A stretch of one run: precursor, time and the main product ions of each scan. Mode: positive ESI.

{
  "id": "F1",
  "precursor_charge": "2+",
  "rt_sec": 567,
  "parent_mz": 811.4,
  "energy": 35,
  "mzs": [666.2, 680.1, 681.1, 722.8, 736.7, 737.5, 788.3, 793.5, 1164.5, 1165.6],
  "intensities": [15, 51, 12, 17, 100, 34, 17, 12, 13, 14]
}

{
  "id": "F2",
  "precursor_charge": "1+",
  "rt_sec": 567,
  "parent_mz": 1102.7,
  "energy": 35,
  "mzs": [485.3, 486.2, 647.2, 648.3, 665.3, 666.3, 892.5, 1043.9, 1044.5, 1084.7],
  "intensities": [16, 19, 18, 27, 65, 100, 13, 10, 20, 44]
}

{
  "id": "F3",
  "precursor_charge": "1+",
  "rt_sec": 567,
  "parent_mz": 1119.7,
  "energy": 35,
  "mzs": [626.3],
  "intensities": [100]
}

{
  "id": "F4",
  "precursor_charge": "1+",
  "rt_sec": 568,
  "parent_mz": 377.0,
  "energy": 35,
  "mzs": [308.0, 309.0],
  "intensities": [32, 100]
}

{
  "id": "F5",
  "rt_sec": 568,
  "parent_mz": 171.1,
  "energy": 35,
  "mzs": [72.2, 89.2, 111.2, 125.2, 130.2, 135.2, 139.1, 143.1, 153.1, 154.2],
  "intensities": [9, 100, 4, 6, 5, 6, 9, 5, 36, 7]
}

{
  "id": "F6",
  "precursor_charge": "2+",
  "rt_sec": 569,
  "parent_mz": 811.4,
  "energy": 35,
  "mzs": [680.1, 681.0, 723.1, 736.7, 737.5, 788.2, 1065.5, 1066.5, 1164.6, 1165.6],
  "intensities": [46, 9, 10, 100, 28, 16, 8, 7, 13, 15]
}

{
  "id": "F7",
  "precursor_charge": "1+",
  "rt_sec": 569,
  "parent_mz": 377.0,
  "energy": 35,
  "mzs": [308.0, 309.0],
  "intensities": [30, 100]
}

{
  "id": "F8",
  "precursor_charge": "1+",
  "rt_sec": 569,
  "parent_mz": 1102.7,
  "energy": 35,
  "mzs": [485.3, 486.2, 647.2, 648.3, 665.3, 666.3, 892.3, 1044.5, 1083.5, 1084.6],
  "intensities": [23, 21, 25, 23, 100, 77, 17, 23, 15, 41]
}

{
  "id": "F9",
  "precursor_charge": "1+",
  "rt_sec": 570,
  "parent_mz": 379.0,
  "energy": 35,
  "mzs": [310.1, 311.0],
  "intensities": [41, 100]
}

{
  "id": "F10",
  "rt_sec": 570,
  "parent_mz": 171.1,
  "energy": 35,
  "mzs": [72.2, 89.1, 125.2, 130.2, 135.2, 139.2, 143.1, 150.1, 153.1, 154.1],
  "intensities": [12, 100, 4, 6, 4, 7, 4, 3, 37, 6]
}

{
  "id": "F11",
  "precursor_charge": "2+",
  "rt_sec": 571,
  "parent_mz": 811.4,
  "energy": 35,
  "mzs": [666.2, 680.2, 681.0, 722.8, 736.3, 736.9, 788.2, 793.5, 1164.6, 1165.6],
  "intensities": [14, 58, 12, 14, 37, 100, 19, 13, 11, 19]
}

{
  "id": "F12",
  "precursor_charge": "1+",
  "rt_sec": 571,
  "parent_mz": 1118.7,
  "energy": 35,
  "mzs": [667.3, 1075.7],
  "intensities": [100, 28]
}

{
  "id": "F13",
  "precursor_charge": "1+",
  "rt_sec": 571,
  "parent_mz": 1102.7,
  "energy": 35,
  "mzs": [485.3, 486.3, 647.3, 648.3, 665.3, 666.3, 1043.4, 1044.4, 1083.6, 1084.6],
  "intensities": [24, 17, 29, 19, 100, 69, 16, 16, 15, 31]
}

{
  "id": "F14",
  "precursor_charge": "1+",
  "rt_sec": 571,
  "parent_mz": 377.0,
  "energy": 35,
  "mzs": [308.0, 309.0],
  "intensities": [33, 100]
}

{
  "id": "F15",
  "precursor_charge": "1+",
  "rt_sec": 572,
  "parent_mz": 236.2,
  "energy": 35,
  "mzs": [86.1, 87.1, 166.1],
  "intensities": [100, 63, 27]
}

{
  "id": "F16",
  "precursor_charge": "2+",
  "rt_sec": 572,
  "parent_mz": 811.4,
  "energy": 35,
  "mzs": [666.2, 680.1, 680.9, 722.6, 736.3, 737.0, 788.1, 793.6, 1164.5, 1165.6],
  "intensities": [16, 62, 9, 16, 63, 100, 24, 11, 21, 19]
}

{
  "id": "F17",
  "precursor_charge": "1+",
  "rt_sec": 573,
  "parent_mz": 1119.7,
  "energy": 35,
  "mzs": [944.5],
  "intensities": [100]
}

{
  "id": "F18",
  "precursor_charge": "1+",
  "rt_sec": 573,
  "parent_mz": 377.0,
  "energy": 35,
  "mzs": [308.0, 309.0],
  "intensities": [30, 100]
}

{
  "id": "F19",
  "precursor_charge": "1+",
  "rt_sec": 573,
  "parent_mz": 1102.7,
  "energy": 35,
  "mzs": [485.3, 486.2, 647.3, 648.2, 665.3, 666.4, 892.4, 1044.4, 1084.0, 1084.7],
  "intensities": [16, 26, 25, 36, 85, 100, 12, 32, 18, 39]
}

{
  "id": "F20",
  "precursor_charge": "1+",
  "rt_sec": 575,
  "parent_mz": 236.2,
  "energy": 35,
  "mzs": [86.1, 87.2, 166.1],
  "intensities": [100, 57, 31]
}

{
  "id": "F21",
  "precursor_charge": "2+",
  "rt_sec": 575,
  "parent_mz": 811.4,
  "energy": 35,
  "mzs": [666.1, 680.2, 681.0, 722.7, 736.6, 737.4, 788.1, 1065.5, 1164.5, 1165.6],
  "intensities": [10, 52, 9, 12, 100, 16, 18, 7, 17, 11]
}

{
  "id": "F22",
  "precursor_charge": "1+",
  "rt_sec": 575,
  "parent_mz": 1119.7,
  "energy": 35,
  "mzs": [549.4, 656.1],
  "intensities": [100, 32]
}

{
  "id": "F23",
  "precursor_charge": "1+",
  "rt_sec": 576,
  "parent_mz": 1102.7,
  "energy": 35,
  "mzs": [485.3, 486.3, 607.3, 647.3, 648.3, 665.3, 666.3, 1044.5, 1083.6, 1084.6],
  "intensities": [26, 20, 14, 31, 26, 100, 97, 30, 15, 46]
}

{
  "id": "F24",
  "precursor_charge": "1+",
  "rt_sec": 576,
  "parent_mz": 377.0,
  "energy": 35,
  "mzs": [308.1, 309.0],
  "intensities": [38, 100]
}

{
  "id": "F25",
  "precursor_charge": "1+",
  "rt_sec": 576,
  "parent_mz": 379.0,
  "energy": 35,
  "mzs": [310.0, 311.0],
  "intensities": [28, 100]
}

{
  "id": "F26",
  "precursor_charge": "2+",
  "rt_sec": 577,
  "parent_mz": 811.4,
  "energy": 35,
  "mzs": [666.2, 679.9, 680.5, 722.7, 736.5, 737.2, 788.4, 794.1, 1164.6, 1165.6],
  "intensities": [16, 20, 58, 16, 52, 100, 29, 10, 11, 19]
}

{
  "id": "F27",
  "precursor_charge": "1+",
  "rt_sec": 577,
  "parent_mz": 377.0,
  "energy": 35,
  "mzs": [308.0, 309.0],
  "intensities": [32, 100]
}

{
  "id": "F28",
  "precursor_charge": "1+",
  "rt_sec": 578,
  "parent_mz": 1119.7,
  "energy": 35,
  "mzs": [788.1, 819.4],
  "intensities": [100, 95]
}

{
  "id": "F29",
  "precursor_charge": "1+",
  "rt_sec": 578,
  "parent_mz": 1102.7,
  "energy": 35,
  "mzs": [485.3, 486.3, 607.3, 647.3, 648.2, 665.3, 666.3, 1044.3, 1083.8, 1084.6],
  "intensities": [23, 26, 15, 36, 25, 100, 97, 28, 15, 45]
}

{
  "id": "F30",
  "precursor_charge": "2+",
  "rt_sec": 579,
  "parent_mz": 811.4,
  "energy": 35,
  "mzs": [666.1, 680.2, 681.0, 723.0, 736.6, 737.5, 788.2, 793.3, 1164.5, 1165.5],
  "intensities": [12, 49, 11, 11, 100, 31, 17, 7, 11, 15]
}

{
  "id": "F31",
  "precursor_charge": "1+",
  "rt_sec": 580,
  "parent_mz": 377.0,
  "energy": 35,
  "mzs": [308.1, 309.0],
  "intensities": [39, 100]
}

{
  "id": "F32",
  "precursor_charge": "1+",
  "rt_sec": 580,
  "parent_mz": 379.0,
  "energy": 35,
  "mzs": [310.0, 311.0],
  "intensities": [31, 100]
}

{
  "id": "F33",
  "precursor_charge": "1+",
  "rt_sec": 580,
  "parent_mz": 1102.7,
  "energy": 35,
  "mzs": [485.3, 486.2, 647.3, 648.3, 665.3, 666.3, 892.4, 1044.5, 1083.7, 1084.7],
  "intensities": [26, 25, 28, 29, 79, 100, 13, 24, 14, 42]
}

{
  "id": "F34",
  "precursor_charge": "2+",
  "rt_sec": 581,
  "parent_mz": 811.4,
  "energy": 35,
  "mzs": [666.1, 679.8, 680.5, 722.6, 736.6, 737.4, 788.1, 793.2, 1164.5, 1165.5],
  "intensities": [13, 25, 37, 14, 100, 19, 17, 8, 17, 10]
}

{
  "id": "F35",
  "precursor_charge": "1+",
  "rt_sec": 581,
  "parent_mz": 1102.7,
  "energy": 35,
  "mzs": [485.3, 486.2, 607.3, 647.3, 648.3, 665.2, 666.2, 1044.3, 1083.6, 1084.5],
  "intensities": [23, 18, 14, 32, 19, 100, 65, 20, 19, 35]
}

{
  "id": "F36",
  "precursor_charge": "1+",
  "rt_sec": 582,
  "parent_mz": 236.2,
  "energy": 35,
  "mzs": [86.2, 87.1, 151.1, 166.2],
  "intensities": [100, 62, 5, 30]
}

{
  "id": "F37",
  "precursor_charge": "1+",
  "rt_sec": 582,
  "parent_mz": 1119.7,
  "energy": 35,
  "mzs": [521.5],
  "intensities": [100]
}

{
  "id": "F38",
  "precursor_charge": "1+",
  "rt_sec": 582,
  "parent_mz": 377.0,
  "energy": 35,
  "mzs": [308.0, 309.0],
  "intensities": [35, 100]
}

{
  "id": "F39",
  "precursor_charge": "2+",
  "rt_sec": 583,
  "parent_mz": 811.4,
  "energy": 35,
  "mzs": [666.2, 680.2, 681.0, 722.7, 736.7, 737.6, 788.3, 793.6, 1164.6, 1165.6],
  "intensities": [13, 50, 14, 13, 100, 29, 13, 11, 13, 16]
}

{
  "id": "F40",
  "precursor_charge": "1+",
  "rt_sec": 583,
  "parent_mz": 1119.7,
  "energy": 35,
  "mzs": [956.2],
  "intensities": [100]
}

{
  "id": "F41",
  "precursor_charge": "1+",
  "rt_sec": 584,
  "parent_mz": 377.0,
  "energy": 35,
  "mzs": [307.9, 309.0],
  "intensities": [27, 100]
}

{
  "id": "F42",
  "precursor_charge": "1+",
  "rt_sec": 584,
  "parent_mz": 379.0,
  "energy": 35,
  "mzs": [310.0, 311.0],
  "intensities": [36, 100]
}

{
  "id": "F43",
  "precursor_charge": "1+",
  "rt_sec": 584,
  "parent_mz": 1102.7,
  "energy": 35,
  "mzs": [485.3, 486.3, 607.3, 647.3, 648.3, 665.3, 666.3, 892.3, 1044.4, 1084.6],
  "intensities": [27, 23, 13, 28, 23, 100, 92, 14, 32, 44]
}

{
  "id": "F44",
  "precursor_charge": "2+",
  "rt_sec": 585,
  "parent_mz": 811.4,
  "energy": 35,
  "mzs": [666.3, 679.9, 680.5, 722.9, 736.7, 737.4, 788.2, 788.8, 1164.6, 1165.6],
  "intensities": [13, 23, 43, 15, 100, 29, 14, 9, 10, 19]
}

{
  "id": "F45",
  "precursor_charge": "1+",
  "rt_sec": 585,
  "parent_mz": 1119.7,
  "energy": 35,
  "mzs": [676.4],
  "intensities": [100]
}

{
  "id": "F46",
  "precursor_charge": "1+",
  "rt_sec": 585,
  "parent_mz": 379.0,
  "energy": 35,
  "mzs": [310.1, 311.0],
  "intensities": [40, 100]
}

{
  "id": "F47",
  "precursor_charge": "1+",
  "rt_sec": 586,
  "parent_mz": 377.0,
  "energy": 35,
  "mzs": [308.0, 309.0],
  "intensities": [31, 100]
}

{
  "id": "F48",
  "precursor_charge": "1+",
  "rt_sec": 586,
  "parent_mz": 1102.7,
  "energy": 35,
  "mzs": [485.3, 486.2, 607.4, 647.3, 648.4, 665.2, 666.3, 892.6, 1044.4, 1084.6],
  "intensities": [22, 20, 12, 29, 23, 94, 100, 15, 29, 47]
}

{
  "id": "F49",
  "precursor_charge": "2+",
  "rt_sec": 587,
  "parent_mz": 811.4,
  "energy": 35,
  "mzs": [666.2, 679.8, 680.5, 722.5, 736.6, 737.4, 788.2, 793.3, 1164.5, 1165.5],
  "intensities": [11, 28, 30, 9, 100, 16, 16, 8, 16, 11]
}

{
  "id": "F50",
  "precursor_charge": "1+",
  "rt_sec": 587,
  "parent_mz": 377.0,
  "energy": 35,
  "mzs": [308.0, 309.0],
  "intensities": [30, 100]
}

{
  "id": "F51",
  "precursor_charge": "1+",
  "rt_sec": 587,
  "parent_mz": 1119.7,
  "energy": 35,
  "mzs": [810.3, 866.4],
  "intensities": [93, 100]
}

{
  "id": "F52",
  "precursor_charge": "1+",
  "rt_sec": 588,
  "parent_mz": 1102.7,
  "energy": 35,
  "mzs": [485.3, 486.3, 647.3, 648.4, 665.3, 666.3, 892.4, 1044.4, 1083.6, 1084.7],
  "intensities": [17, 16, 22, 21, 100, 61, 15, 19, 17, 32]
}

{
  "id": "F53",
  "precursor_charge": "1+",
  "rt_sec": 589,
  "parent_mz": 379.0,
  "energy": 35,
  "mzs": [310.0, 310.9],
  "intensities": [32, 100]
}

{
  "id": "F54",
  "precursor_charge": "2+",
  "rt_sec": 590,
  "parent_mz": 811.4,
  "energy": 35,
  "mzs": [666.2, 679.8, 680.5, 722.7, 736.7, 737.4, 788.1, 789.0, 1164.5, 1165.6],
  "intensities": [11, 26, 30, 12, 100, 20, 14, 6, 12, 9]
}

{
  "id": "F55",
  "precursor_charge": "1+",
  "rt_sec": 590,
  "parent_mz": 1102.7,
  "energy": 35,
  "mzs": [485.2, 486.2, 608.1, 647.3, 648.4, 665.2, 666.3, 892.4, 1044.5, 1084.6],
  "intensities": [28, 25, 10, 29, 26, 100, 95, 11, 23, 50]
}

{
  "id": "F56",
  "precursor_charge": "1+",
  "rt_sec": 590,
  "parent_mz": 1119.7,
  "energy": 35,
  "mzs": [464.0],
  "intensities": [100]
}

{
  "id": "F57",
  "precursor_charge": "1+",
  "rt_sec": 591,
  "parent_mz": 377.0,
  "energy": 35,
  "mzs": [308.0, 309.0],
  "intensities": [30, 100]
}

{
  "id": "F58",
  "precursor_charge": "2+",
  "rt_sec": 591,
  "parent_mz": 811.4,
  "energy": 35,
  "mzs": [666.6, 679.8, 680.5, 722.7, 736.7, 737.5, 788.5, 794.1, 1164.5, 1165.6],
  "intensities": [10, 15, 40, 12, 100, 20, 16, 8, 11, 14]
}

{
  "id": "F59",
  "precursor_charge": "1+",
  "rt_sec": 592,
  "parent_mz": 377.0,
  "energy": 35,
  "mzs": [308.0, 309.1],
  "intensities": [30, 100]
}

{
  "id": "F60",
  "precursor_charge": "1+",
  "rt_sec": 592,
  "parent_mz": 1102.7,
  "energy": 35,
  "mzs": [485.3, 486.3, 647.2, 648.3, 665.2, 666.4, 892.4, 1044.5, 1083.6, 1084.6],
  "intensities": [19, 20, 24, 26, 81, 100, 11, 19, 12, 44]
}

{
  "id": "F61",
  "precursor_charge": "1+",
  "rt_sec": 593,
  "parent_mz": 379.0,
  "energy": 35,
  "mzs": [310.1, 311.0],
  "intensities": [38, 100]
}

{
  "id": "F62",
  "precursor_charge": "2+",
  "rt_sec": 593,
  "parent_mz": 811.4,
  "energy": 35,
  "mzs": [666.6, 680.1, 680.9, 722.8, 736.7, 737.5, 788.4, 794.0, 1164.6, 1165.6],
  "intensities": [9, 55, 16, 15, 100, 34, 24, 10, 10, 21]
}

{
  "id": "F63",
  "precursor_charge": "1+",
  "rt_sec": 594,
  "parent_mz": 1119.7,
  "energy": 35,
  "mzs": [901.4, 1052.1],
  "intensities": [55, 100]
}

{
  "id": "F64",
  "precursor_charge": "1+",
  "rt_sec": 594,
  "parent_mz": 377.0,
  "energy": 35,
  "mzs": [308.1, 309.0],
  "intensities": [36, 100]
}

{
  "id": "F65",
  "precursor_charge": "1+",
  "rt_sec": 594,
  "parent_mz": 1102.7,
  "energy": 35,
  "mzs": [485.3, 486.2, 647.3, 648.3, 665.2, 666.3, 1043.4, 1044.5, 1083.7, 1084.6],
  "intensities": [23, 18, 26, 15, 100, 61, 12, 20, 15, 29]
}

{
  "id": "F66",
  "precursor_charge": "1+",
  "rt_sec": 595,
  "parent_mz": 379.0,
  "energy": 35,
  "mzs": [310.0, 311.0],
  "intensities": [30, 100]
}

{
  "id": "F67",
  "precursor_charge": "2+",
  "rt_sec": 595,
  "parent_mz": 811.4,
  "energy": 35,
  "mzs": [666.2, 679.8, 680.5, 722.7, 736.3, 737.0, 787.9, 788.5, 1164.5, 1165.6],
  "intensities": [18, 23, 54, 17, 56, 100, 9, 21, 18, 19]
}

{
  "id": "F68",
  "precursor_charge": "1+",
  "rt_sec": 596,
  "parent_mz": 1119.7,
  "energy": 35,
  "mzs": [638.4, 669.2, 787.7],
  "intensities": [93, 23, 100]
}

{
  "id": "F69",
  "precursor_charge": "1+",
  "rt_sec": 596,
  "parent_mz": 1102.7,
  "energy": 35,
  "mzs": [485.3, 486.3, 647.3, 648.3, 665.2, 666.3, 892.4, 1044.5, 1084.0, 1084.8],
  "intensities": [25, 24, 33, 32, 100, 93, 17, 30, 17, 32]
}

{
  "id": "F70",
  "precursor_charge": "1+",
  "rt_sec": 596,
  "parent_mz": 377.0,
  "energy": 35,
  "mzs": [308.0, 309.0],
  "intensities": [29, 100]
}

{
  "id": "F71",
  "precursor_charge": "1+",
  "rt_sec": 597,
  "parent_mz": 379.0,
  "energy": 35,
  "mzs": [310.0, 310.9],
  "intensities": [33, 100]
}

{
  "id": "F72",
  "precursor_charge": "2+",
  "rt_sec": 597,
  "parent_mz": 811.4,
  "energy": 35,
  "mzs": [666.1, 679.8, 680.5, 723.2, 736.6, 737.5, 788.2, 1065.5, 1164.5, 1165.5],
  "intensities": [13, 24, 29, 9, 100, 25, 17, 7, 16, 15]
}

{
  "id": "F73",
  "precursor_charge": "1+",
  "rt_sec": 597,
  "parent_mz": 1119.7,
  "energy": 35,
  "mzs": [962.9],
  "intensities": [100]
}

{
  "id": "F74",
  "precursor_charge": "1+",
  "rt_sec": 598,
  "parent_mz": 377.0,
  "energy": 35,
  "mzs": [308.0, 309.0],
  "intensities": [29, 100]
}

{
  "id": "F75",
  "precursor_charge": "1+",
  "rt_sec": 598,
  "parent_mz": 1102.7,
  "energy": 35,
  "mzs": [485.5, 486.4, 607.2, 647.2, 648.3, 665.3, 666.3, 1044.3, 1084.2, 1084.8],
  "intensities": [27, 18, 11, 24, 37, 100, 100, 28, 36, 18]
}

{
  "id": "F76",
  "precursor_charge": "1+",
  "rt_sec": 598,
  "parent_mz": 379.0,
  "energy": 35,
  "mzs": [310.1, 311.0],
  "intensities": [38, 100]
}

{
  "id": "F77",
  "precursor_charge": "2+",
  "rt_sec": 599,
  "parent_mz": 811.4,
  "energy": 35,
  "mzs": [666.6, 680.1, 681.0, 723.1, 736.6, 737.4, 787.9, 788.7, 1164.6, 1165.6],
  "intensities": [9, 54, 10, 9, 100, 20, 8, 12, 14, 12]
}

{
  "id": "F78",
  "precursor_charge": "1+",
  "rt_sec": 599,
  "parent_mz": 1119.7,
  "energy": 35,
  "mzs": [874.8],
  "intensities": [100]
}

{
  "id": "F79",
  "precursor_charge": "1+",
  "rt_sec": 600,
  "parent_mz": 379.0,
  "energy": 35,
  "mzs": [310.1, 311.0],
  "intensities": [40, 100]
}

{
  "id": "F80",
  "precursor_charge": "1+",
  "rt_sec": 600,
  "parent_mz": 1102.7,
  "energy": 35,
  "mzs": [485.3, 486.4, 607.4, 647.2, 648.3, 665.2, 666.2, 892.5, 1044.5, 1084.7],
  "intensities": [24, 18, 11, 17, 36, 100, 88, 16, 23, 40]
}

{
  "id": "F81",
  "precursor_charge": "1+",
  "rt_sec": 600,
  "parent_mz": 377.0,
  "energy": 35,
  "mzs": [308.0, 309.0],
  "intensities": [32, 100]
}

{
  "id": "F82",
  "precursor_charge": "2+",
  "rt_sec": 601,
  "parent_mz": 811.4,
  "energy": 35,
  "mzs": [666.4, 680.2, 681.0, 722.8, 736.7, 737.5, 788.3, 793.6, 1164.6, 1165.5],
  "intensities": [11, 53, 9, 16, 100, 36, 15, 9, 11, 15]
}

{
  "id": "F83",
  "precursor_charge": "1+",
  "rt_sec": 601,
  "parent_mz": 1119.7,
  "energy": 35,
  "mzs": [1101.8],
  "intensities": [100]
}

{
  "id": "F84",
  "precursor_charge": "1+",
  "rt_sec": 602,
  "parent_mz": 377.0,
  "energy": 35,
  "mzs": [308.0, 309.0],
  "intensities": [30, 100]
}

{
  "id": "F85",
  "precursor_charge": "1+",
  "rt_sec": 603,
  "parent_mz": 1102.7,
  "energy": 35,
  "mzs": [485.3, 486.2, 647.2, 648.3, 665.2, 666.2, 892.4, 1044.5, 1083.6, 1084.6],
  "intensities": [26, 17, 30, 20, 100, 81, 13, 23, 20, 43]
}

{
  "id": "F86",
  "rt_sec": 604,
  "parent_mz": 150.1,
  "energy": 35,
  "mzs": [104.1, 133.0],
  "intensities": [34, 100]
}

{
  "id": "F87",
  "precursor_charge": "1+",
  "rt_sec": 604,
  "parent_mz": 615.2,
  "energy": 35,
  "mzs": [302.1, 308.1, 357.1, 402.2, 448.6, 449.4, 453.4, 467.5, 597.1, 599.3],
  "intensities": [15, 100, 13, 18, 22, 66, 11, 12, 15, 15]
}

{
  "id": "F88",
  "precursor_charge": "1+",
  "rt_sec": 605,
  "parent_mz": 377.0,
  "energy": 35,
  "mzs": [308.0, 309.0],
  "intensities": [28, 100]
}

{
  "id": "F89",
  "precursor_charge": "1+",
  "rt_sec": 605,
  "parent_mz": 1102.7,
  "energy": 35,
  "mzs": [485.3, 486.3, 647.3, 648.3, 665.3, 666.3, 892.4, 1044.6, 1083.7, 1084.7],
  "intensities": [20, 16, 30, 20, 100, 73, 15, 26, 17, 34]
}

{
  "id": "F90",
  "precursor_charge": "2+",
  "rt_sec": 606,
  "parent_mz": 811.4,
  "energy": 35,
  "mzs": [666.1, 680.1, 681.0, 722.7, 736.6, 737.5, 788.1, 793.6, 1164.5, 1165.6],
  "intensities": [11, 50, 8, 15, 100, 12, 18, 8, 15, 10]
}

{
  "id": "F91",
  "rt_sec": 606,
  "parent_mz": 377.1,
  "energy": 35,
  "mzs": [308.1, 309.0],
  "intensities": [33, 100]
}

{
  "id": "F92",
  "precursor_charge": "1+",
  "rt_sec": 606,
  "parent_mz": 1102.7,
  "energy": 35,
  "mzs": [485.3, 486.3, 647.3, 648.4, 665.3, 666.3, 892.4, 1044.4, 1083.7, 1084.5],
  "intensities": [21, 24, 28, 33, 100, 92, 11, 24, 13, 51]
}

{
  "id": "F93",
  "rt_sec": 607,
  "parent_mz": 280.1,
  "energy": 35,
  "mzs": [118.1, 128.2, 165.2, 202.0, 206.0, 244.0, 249.1, 262.2, 263.2, 265.1],
  "intensities": [100, 22, 15, 11, 12, 35, 20, 36, 18, 25]
}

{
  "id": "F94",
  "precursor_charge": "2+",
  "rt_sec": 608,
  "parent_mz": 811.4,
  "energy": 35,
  "mzs": [666.5, 680.1, 681.0, 723.1, 736.4, 737.0, 788.2, 793.2, 1164.6, 1165.6],
  "intensities": [14, 67, 13, 12, 65, 100, 26, 10, 23, 15]
}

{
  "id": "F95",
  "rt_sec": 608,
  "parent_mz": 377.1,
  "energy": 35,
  "mzs": [308.0, 309.0],
  "intensities": [30, 100]
}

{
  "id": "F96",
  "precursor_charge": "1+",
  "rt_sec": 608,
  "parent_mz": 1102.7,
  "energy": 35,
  "mzs": [485.2, 486.3, 647.3, 648.3, 665.3, 666.4, 892.5, 1044.3, 1083.9, 1084.6],
  "intensities": [27, 21, 26, 26, 100, 94, 19, 27, 17, 53]
}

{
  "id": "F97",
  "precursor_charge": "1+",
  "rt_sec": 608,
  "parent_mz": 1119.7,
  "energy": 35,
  "mzs": [1069.8],
  "intensities": [100]
}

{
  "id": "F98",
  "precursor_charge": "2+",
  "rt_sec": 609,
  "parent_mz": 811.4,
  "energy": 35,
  "mzs": [666.1, 679.8, 680.5, 722.7, 736.4, 737.0, 788.5, 793.2, 1164.6, 1165.6],
  "intensities": [15, 28, 53, 11, 54, 100, 24, 9, 19, 21]
}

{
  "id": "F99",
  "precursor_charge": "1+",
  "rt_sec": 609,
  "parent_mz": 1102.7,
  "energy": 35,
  "mzs": [485.3, 486.3, 647.3, 648.3, 665.2, 666.2, 892.4, 893.5, 1044.5, 1084.6],
  "intensities": [21, 22, 29, 19, 87, 100, 13, 11, 26, 43]
}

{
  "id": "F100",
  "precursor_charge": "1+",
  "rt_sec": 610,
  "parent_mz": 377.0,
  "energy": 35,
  "mzs": [308.0, 309.0],
  "intensities": [33, 100]
}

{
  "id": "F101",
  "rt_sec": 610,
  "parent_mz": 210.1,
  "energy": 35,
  "mzs": [175.0, 192.9],
  "intensities": [5, 100]
}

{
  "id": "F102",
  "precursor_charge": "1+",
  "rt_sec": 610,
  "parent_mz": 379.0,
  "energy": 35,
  "mzs": [310.0, 311.0],
  "intensities": [33, 100]
}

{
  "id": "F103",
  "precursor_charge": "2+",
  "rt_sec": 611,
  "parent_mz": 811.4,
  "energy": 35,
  "mzs": [666.6, 680.1, 680.9, 722.7, 736.6, 737.5, 788.2, 793.4, 1164.6, 1165.5],
  "intensities": [7, 45, 9, 11, 100, 22, 14, 13, 12, 13]
}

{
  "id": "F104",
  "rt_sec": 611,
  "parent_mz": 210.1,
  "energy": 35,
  "mzs": [175.0, 192.9],
  "intensities": [6, 100]
}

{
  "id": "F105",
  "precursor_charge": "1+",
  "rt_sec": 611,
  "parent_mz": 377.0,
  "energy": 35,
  "mzs": [308.0, 309.0],
  "intensities": [38, 100]
}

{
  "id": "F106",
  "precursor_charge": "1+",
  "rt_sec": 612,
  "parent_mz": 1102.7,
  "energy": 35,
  "mzs": [485.3, 486.3, 607.3, 647.3, 648.3, 665.3, 666.4, 1044.5, 1083.6, 1084.6],
  "intensities": [19, 14, 10, 26, 13, 100, 51, 15, 21, 24]
}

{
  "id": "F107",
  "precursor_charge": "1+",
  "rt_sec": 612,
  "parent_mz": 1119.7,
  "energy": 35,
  "mzs": [1101.7],
  "intensities": [100]
}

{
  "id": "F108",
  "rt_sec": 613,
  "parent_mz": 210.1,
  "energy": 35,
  "mzs": [175.0, 192.9],
  "intensities": [6, 100]
}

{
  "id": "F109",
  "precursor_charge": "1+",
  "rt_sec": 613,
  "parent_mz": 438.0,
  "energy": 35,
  "mzs": [394.0, 419.9],
  "intensities": [100, 8]
}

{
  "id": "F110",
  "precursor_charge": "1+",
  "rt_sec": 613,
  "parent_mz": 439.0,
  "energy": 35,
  "mzs": [304.9, 332.9, 376.9, 395.0, 403.0, 421.0],
  "intensities": [3, 9, 5, 15, 10, 100]
}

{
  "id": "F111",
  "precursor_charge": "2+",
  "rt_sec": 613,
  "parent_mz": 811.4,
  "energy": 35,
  "mzs": [666.6, 680.1, 681.0, 722.7, 736.6, 737.5, 788.2, 793.3, 1164.5, 1165.5],
  "intensities": [8, 47, 10, 13, 100, 23, 16, 7, 13, 13]
}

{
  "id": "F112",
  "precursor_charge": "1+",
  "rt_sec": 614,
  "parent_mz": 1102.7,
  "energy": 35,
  "mzs": [485.3, 486.3, 647.3, 648.4, 665.3, 666.4, 892.4, 1044.6, 1084.0, 1084.7],
  "intensities": [23, 21, 26, 27, 100, 97, 15, 19, 21, 39]
}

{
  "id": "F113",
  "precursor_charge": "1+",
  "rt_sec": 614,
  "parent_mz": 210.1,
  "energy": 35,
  "mzs": [175.1, 192.9],
  "intensities": [6, 100]
}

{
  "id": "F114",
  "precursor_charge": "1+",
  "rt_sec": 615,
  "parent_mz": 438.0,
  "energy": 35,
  "mzs": [305.0, 333.0, 376.9, 395.1, 403.1, 420.9],
  "intensities": [4, 9, 4, 16, 11, 100]
}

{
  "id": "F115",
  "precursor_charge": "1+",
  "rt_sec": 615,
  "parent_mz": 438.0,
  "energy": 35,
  "mzs": [393.9, 420.0],
  "intensities": [100, 7]
}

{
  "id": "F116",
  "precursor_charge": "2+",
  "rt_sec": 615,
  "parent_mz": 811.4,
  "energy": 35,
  "mzs": [666.2, 680.1, 681.0, 722.6, 736.3, 737.0, 788.1, 793.2, 1164.6, 1165.5],
  "intensities": [18, 74, 14, 22, 84, 100, 27, 12, 25, 17]
}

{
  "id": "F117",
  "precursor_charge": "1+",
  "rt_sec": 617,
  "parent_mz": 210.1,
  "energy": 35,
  "mzs": [175.0, 192.9],
  "intensities": [5, 100]
}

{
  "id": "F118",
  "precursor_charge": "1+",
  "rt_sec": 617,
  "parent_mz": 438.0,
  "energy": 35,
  "mzs": [393.9, 419.9],
  "intensities": [100, 8]
}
